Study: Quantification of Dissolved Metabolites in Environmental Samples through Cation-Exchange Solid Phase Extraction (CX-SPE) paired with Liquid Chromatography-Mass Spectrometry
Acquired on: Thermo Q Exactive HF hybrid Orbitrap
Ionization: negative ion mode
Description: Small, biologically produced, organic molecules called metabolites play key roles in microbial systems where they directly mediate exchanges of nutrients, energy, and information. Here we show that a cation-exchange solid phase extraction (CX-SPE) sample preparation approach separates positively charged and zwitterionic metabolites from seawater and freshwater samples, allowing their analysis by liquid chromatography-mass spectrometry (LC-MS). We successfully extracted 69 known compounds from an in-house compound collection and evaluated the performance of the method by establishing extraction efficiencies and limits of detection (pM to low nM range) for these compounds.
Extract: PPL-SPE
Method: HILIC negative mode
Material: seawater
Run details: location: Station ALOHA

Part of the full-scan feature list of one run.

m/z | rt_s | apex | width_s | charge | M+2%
154.062 | 1260 | 1.3e5 | 80 | - | -
135.067 | 1260 | 1.3e5 | 104 | - | -
176.082 | 1260 | 1.1e5 | 39 | - | -
149.035 | 1260 | 1.1e5 | 54 | - | -
168.077 | 1260 | 1.0e5 | 13 | - | -
176.057 | 1260 | 1.0e5 | 37 | - | -
96.969 | 1260 | 1.0e5 | 281 | - | -
190.062 | 1260 | 9.7e4 | 61 | - | -
226.074 | 1260 | 9.7e4 | 47 | - | -
115.014 | 1260 | 9.7e4 | 19 | - | -
220.084 | 1260 | 9.4e4 | 59 | - | -
218.068 | 1260 | 9.3e4 | 34 | - | -
211.074 | 1260 | 9.2e4 | 28 | - | -
219.089 | 1260 | 9.1e4 | 54 | - | -
185.047 | 1260 | 9.0e4 | 79 | - | -
155.036 | 1260 | 9.0e4 | 39 | - | -
123.030 | 1260 | 7.9e4 | 40 | - | -
234.100 | 1260 | 7.9e4 | 20 | - | -
148.062 | 1260 | 7.8e4 | 23 | - | -
181.073 | 1260 | 7.7e4 | 47 | - | -
119.035 | 1260 | 7.1e4 | 20 | - | -
228.070 | 1260 | 6.5e4 | 38 | - | -
174.042 | 1260 | 6.1e4 | 33 | - | -
231.089 | 1260 | 6.0e4 | 25 | - | -
146.046 | 1260 | 6.0e4 | 22 | - | -
194.057 | 1260 | 5.9e4 | 72 | - | -
197.083 | 1260 | 5.9e4 | 72 | - | -
227.105 | 1260 | 5.5e4 | 24 | - | -
269.116 | 1260 | 5.5e4 | 22 | - | -
148.070 | 1260 | 4.1e4 | 36 | - | -
242.069 | 1260 | 4.0e4 | 16 | - | -
128.046 | 1260 | 3.7e4 | 20 | - | -
120.019 | 1261 | 2.3e5 | 88 | - | -
191.057 | 1261 | 2.1e5 | 101 | - | -
108.056 | 1261 | 1.9e5 | 72 | - | -
191.094 | 1261 | 1.7e5 | 103 | - | -
151.062 | 1261 | 1.6e5 | 75 | - | -
174.078 | 1261 | 1.2e5 | 39 | - | -
177.041 | 1261 | 1.1e5 | 101 | - | -
143.036 | 1261 | 1.0e5 | 59 | - | -
153.030 | 1261 | 9.7e4 | 31 | - | -
237.090 | 1261 | 9.6e4 | 49 | - | -
199.074 | 1261 | 9.2e4 | 39 | - | -
156.041 | 1261 | 7.6e4 | 40 | - | -
93.045 | 1261 | 7.1e4 | 67 | - | -
96.044 | 1261 | 6.6e4 | 27 | - | -
259.095 | 1261 | 6.4e4 | 38 | - | -
164.057 | 1261 | 6.1e4 | 79 | - | -
215.057 | 1261 | 6.0e4 | 48 | - | -
206.068 | 1261 | 5.6e4 | 38 | - | -
96.032 | 1261 | 5.6e4 | 49 | - | -
253.085 | 1261 | 5.5e4 | 26 | - | -
64.006 | 1261 | 5.4e4 | 74 | - | -
103.029 | 1261 | 5.3e4 | 58 | - | -
188.046 | 1261 | 5.0e4 | 21 | - | -
195.052 | 1261 | 5.0e4 | 43 | - | -
191.020 | 1261 | 4.9e4 | 54 | - | -
254.105 | 1261 | 4.4e4 | 22 | - | -
281.116 | 1261 | 4.0e4 | 6 | - | -
201.078 | 1262 | 2.1e5 | 55 | - | -
185.083 | 1262 | 1.5e5 | 101 | - | -
160.062 | 1262 | 1.4e5 | 89 | - | -
213.090 | 1262 | 1.3e5 | 4 | - | -
115.029 | 1262 | 1.2e5 | 98 | - | -
196.063 | 1262 | 1.1e5 | 40 | - | -
61.027 | 1262 | 7.7e4 | 20 | - | -
224.094 | 1262 | 6.9e4 | 72 | - | -
163.051 | 1262 | 6.5e4 | 42 | - | -
257.116 | 1262 | 6.3e4 | 61 | - | -
144.020 | 1262 | 5.6e4 | 99 | - | -
258.100 | 1262 | 5.4e4 | 15 | - | -
231.100 | 1262 | 5.0e4 | 41 | - | -
110.071 | 1262 | 4.7e4 | 34 | - | -
251.106 | 1262 | 4.7e4 | 24 | - | -
268.096 | 1262 | 4.2e4 | 10 | - | -
249.090 | 1262 | 3.7e4 | 19 | - | -
135.056 | 1263 | 2.5e5 | 103 | - | -
61.115 | 1263 | 1.9e5 | 19 | - | -
158.035 | 1263 | 1.4e5 | 33 | - | -
199.062 | 1263 | 1.2e5 | 72 | - | -
169.051 | 1263 | 1.2e5 | 44 | - | -
203.057 | 1263 | 1.1e5 | 75 | - | -
189.041 | 1263 | 8.3e4 | 56 | - | -
242.105 | 1263 | 8.2e4 | 40 | - | -
240.089 | 1263 | 7.6e4 | 23 | - | -
204.913 | 1263 | 7.5e4 | 164 | - | -
153.066 | 1263 | 7.1e4 | 25 | - | -
182.047 | 1263 | 6.7e4 | 24 | - | -
217.084 | 1263 | 6.5e4 | 24 | - | -
137.071 | 1263 | 6.2e4 | 38 | - | -
212.132 | 1263 | 5.5e4 | 89 | - | -
201.089 | 1263 | 5.3e4 | 26 | - | -
201.042 | 1263 | 4.8e4 | 15 | - | -
229.073 | 1263 | 4.5e4 | 49 | - | -
273.111 | 1263 | 4.5e4 | 13 | - | -
212.876 | 1263 | 4.4e4 | 34 | - | -
211.278 | 1263 | 4.3e4 | 87 | - | -
192.041 | 1263 | 4.2e4 | 14 | - | -
202.062 | 1263 | 4.2e4 | 9 | - | -
141.020 | 1263 | 4.1e4 | 18 | - | -
416.842 | 1263 | 4.0e4 | 16 | - | -
186.042 | 1263 | 3.7e4 | 10 | - | -
228.089 | 1264 | 1.8e5 | 101 | - | -
180.077 | 1264 | 1.2e5 | 40 | - | -
241.085 | 1264 | 1.0e5 | 22 | - | -
124.059 | 1264 | 5.9e4 | 46 | - | -
82.048 | 1264 | 4.9e4 | 48 | - | -
158.016 | 1264 | 4.1e4 | 56 | - | -
134.024 | 1264 | 3.9e4 | 6 | - | -
244.121 | 1264 | 3.9e4 | 10 | - | -
61.018 | 1265 | 1.3e5 | 4 | - | -
212.018 | 1265 | 5.6e4 | 65 | - | -
195.067 | 1265 | 4.9e4 | 39 | - | -
238.109 | 1265 | 4.1e4 | 26 | - | -
61.017 | 1266 | 1.8e5 | 8 | - | -
101.023 | 1266 | 1.3e5 | 197 | - | -
162.078 | 1266 | 1.2e5 | 94 | - | -
101.035 | 1266 | 1.0e5 | 95 | - | -
87.019 | 1266 | 9.3e4 | 40 | - | -
112.003 | 1266 | 8.4e4 | 40 | - | -
135.039 | 1266 | 6.7e4 | 83 | - | -
125.899 | 1266 | 5.7e4 | 34 | - | -
108.027 | 1266 | 5.0e4 | 40 | - | -
211.912 | 1266 | 4.1e4 | 7 | - | -
346.872 | 1266 | 4.0e4 | 10 | - | -
143.045 | 1266 | 3.9e4 | 25 | - | -
140.046 | 1266 | 2.7e5 | 81 | - | -
166.062 | 1266 | 2.7e5 | 104 | - | -
174.067 | 1266 | 1.9e5 | 101 | - | -
76.003 | 1266 | 1.9e5 | 27 | - | -
158.047 | 1266 | 1.6e5 | 31 | - | -
129.030 | 1266 | 1.4e5 | 152 | - | -
79.029 | 1266 | 1.4e5 | 73 | - | -
162.030 | 1266 | 1.3e5 | 43 | - | -
92.032 | 1266 | 1.2e5 | 40 | - | -
99.055 | 1266 | 1.2e5 | 54 | - | -
126.030 | 1266 | 1.1e5 | 56 | - | -
137.054 | 1266 | 8.3e4 | 72 | - | -
244.084 | 1266 | 7.8e4 | 40 | - | -
116.034 | 1266 | 7.5e4 | 44 | - | -
126.019 | 1266 | 6.9e4 | 53 | - | -
112.051 | 1266 | 6.1e4 | 23 | - | -
96.019 | 1266 | 5.6e4 | 26 | - | -
152.082 | 1266 | 5.4e4 | 63 | - | -
215.069 | 1266 | 5.2e4 | 85 | - | -
190.081 | 1266 | 5.1e4 | 103 | - | -
129.045 | 1266 | 5.1e4 | 41 | - | -
142.061 | 1266 | 4.8e4 | 18 | - | -
282.111 | 1266 | 4.7e4 | 78 | - | -
187.098 | 1266 | 4.5e4 | 24 | - | -
99.008 | 1266 | 4.5e4 | 42 | - | -
154.025 | 1266 | 4.5e4 | 21 | - | -
134.054 | 1266 | 4.4e4 | 100 | - | -
256.085 | 1266 | 4.2e4 | 33 | - | -
246.898 | 1266 | 4.0e4 | 11 | - | -
216.053 | 1266 | 3.9e4 | 40 | - | -
233.068 | 1266 | 3.7e4 | 12 | - | -
115.039 | 1268 | 1.1e5 | 297 | - | -
146.965 | 1268 | 4.8e4 | 133 | - | -
126.066 | 1268 | 4.0e4 | 8 | - | -
95.060 | 1269 | 9.6e4 | 89 | - | -
114.935 | 1269 | 8.2e4 | 35 | - | -
207.052 | 1269 | 4.9e4 | 56 | - | -
400.869 | 1270 | 1.4e5 | 54 | - | -
157.011 | 1270 | 6.1e4 | 96 | - | -
61.004 | 1270 | 3.7e4 | 4 | - | -
90.970 | 1271 | 2.4e5 | 137 | - | -
246.930 | 1271 | 1.2e5 | 177 | - | -
132.867 | 1271 | 7.8e4 | 64 | - | -
76.990 | 1271 | 7.1e4 | 54 | - | -
222.079 | 1271 | 3.8e4 | 5 | - | -
117.045 | 1272 | 1.1e5 | 40 | - | -
134.864 | 1272 | 5.9e4 | 26 | - | -
131.043 | 1272 | 5.8e4 | 26 | - | -
108.039 | 1273 | 1.8e5 | 99 | - | -
214.081 | 1273 | 1.7e5 | 36 | - | -
203.094 | 1273 | 1.4e5 | 103 | - | -
229.084 | 1273 | 1.0e5 | 48 | - | -
217.073 | 1273 | 1.0e5 | 45 | - | -
108.045 | 1273 | 8.3e4 | 57 | - | -
119.048 | 1273 | 5.9e4 | 34 | - | -
186.067 | 1273 | 5.8e4 | 59 | - | -
204.053 | 1273 | 4.8e4 | 21 | - | -
120.032 | 1273 | 4.7e4 | 41 | - | -
223.083 | 1273 | 4.6e4 | 19 | - | -
78.958 | 1273 | 4.1e4 | 49 | - | -
226.110 | 1273 | 3.9e4 | 23 | - | -
147.019 | 1275 | 8.6e4 | 150 | - | -
164.065 | 1275 | 7.9e4 | 103 | - | -
96.987 | 1275 | 4.1e4 | 24 | - | -
310.878 | 1276 | 6.3e4 | 65 | - | -
227.391 | 1276 | 4.8e4 | 37 | - | -
334.897 | 1278 | 1.7e5 | 199 | - | -
143.045 | 1278 | 3.9e4 | 15 | - | -
126.066 | 1278 | 3.8e4 | 15 | - | -
90.970 | 1279 | 2.6e5 | 16 | - | -
212.131 | 1279 | 5.4e4 | 22 | - | -
123.019 | 1280 | 2.1e5 | 101 | - | -
159.031 | 1280 | 1.4e5 | 73 | - | -
104.024 | 1280 | 1.3e5 | 40 | - | -
123.038 | 1280 | 6.8e4 | 47 | - | -
119.043 | 1280 | 6.3e4 | 60 | - | -
312.902 | 1280 | 5.7e4 | 100 | - | -
176.065 | 1280 | 5.6e4 | 75 | - | -
122.024 | 1280 | 5.6e4 | 72 | - | -
286.923 | 1280 | 5.1e4 | 116 | - | -
222.915 | 1280 | 4.7e4 | 132 | - | -
436.835 | 1280 | 4.5e4 | 46 | - | -
64.006 | 1280 | 4.3e4 | 15 | - | -
242.176 | 1280 | 3.9e4 | 16 | - | -
154.025 | 1280 | 3.7e4 | 15 | - | -
178.062 | 1281 | 2.2e5 | 88 | - | -
138.030 | 1281 | 2.1e5 | 43 | - | -
110.043 | 1281 | 2.1e5 | 88 | - | -
193.073 | 1281 | 2.1e5 | 57 | - | -
85.040 | 1281 | 2.0e5 | 167 | - | -
98.035 | 1281 | 1.9e5 | 96 | - | -
200.058 | 1281 | 1.7e5 | 40 | - | -
135.019 | 1281 | 1.5e5 | 40 | - | -
147.031 | 1281 | 1.4e5 | 73 | - | -
110.024 | 1281 | 1.3e5 | 101 | - | -
232.084 | 1281 | 1.1e5 | 57 | - | -
141.030 | 1281 | 1.1e5 | 17 | - | -
243.100 | 1281 | 1.1e5 | 49 | - | -
268.925 | 1281 | 1.0e5 | 81 | - | -
230.069 | 1281 | 9.2e4 | 31 | - | -
207.089 | 1281 | 9.1e4 | 57 | - | -
115.050 | 1281 | 8.5e4 | 81 | - | -
215.094 | 1281 | 8.5e4 | 39 | - | -
180.041 | 1281 | 7.5e4 | 15 | - | -
239.106 | 1281 | 7.5e4 | 9 | - | -
123.067 | 1281 | 7.0e4 | 15 | - | -
267.101 | 1281 | 6.5e4 | 36 | - | -
107.061 | 1281 | 6.0e4 | 17 | - | -
161.054 | 1281 | 5.3e4 | 17 | - | -
352.895 | 1281 | 5.0e4 | 54 | - | -
143.071 | 1281 | 4.8e4 | 55 | - | -
170.072 | 1281 | 4.8e4 | 54 | - | -
148.070 | 1281 | 4.5e4 | 12 | - | -
93.019 | 1281 | 4.2e4 | 14 | - | -
328.926 | 1281 | 4.1e4 | 10 | - | -
170.057 | 1281 | 3.7e4 | 13 | - | -
268.096 | 1281 | 3.7e4 | 6 | - | -
110.037 | 1281 | 3.7e4 | 11 | - | -
188.065 | 1282 | 4.3e4 | 49 | - | -
248.079 | 1282 | 3.8e4 | 12 | - | -
206.163 | 1282 | 3.8e4 | 26 | - | -
61.027 | 1283 | 7.7e4 | 7 | - | -
218.105 | 1284 | 7.0e4 | 103 | - | -
102.019 | 1284 | 5.5e4 | 29 | - | -
79.956 | 1284 | 4.4e4 | 49 | - | -
165.066 | 1284 | 4.3e4 | 53 | - | -
114.935 | 1285 | 7.3e4 | 14 | - | -
350.871 | 1285 | 5.0e4 | 29 | - | -
229.073 | 1287 | 4.6e4 | 18 | - | -
121.029 | 1288 | 1.1e5 | 31 | - | -
246.100 | 1288 | 6.8e4 | 40 | - | -
61.036 | 1288 | 5.4e4 | 11 | - | -
131.061 | 1288 | 4.5e4 | 20 | - | -
231.100 | 1288 | 4.5e4 | 11 | - | -
148.113 | 1289 | 3.7e4 | 113 | - | -
96.008 | 1290 | 2.4e5 | 100 | - | -
150.030 | 1290 | 2.3e5 | 102 | - | -
96.056 | 1290 | 2.2e5 | 174 | - | -
112.039 | 1290 | 1.4e5 | 73 | - | -
94.040 | 1290 | 9.2e4 | 40 | - | -
168.041 | 1290 | 8.7e4 | 44 | - | -
182.057 | 1290 | 8.5e4 | 15 | - | -
136.014 | 1290 | 6.5e4 | 9 | - | -
122.043 | 1290 | 4.4e4 | 15 | - | -
187.074 | 1290 | 3.8e4 | 6 | - | -
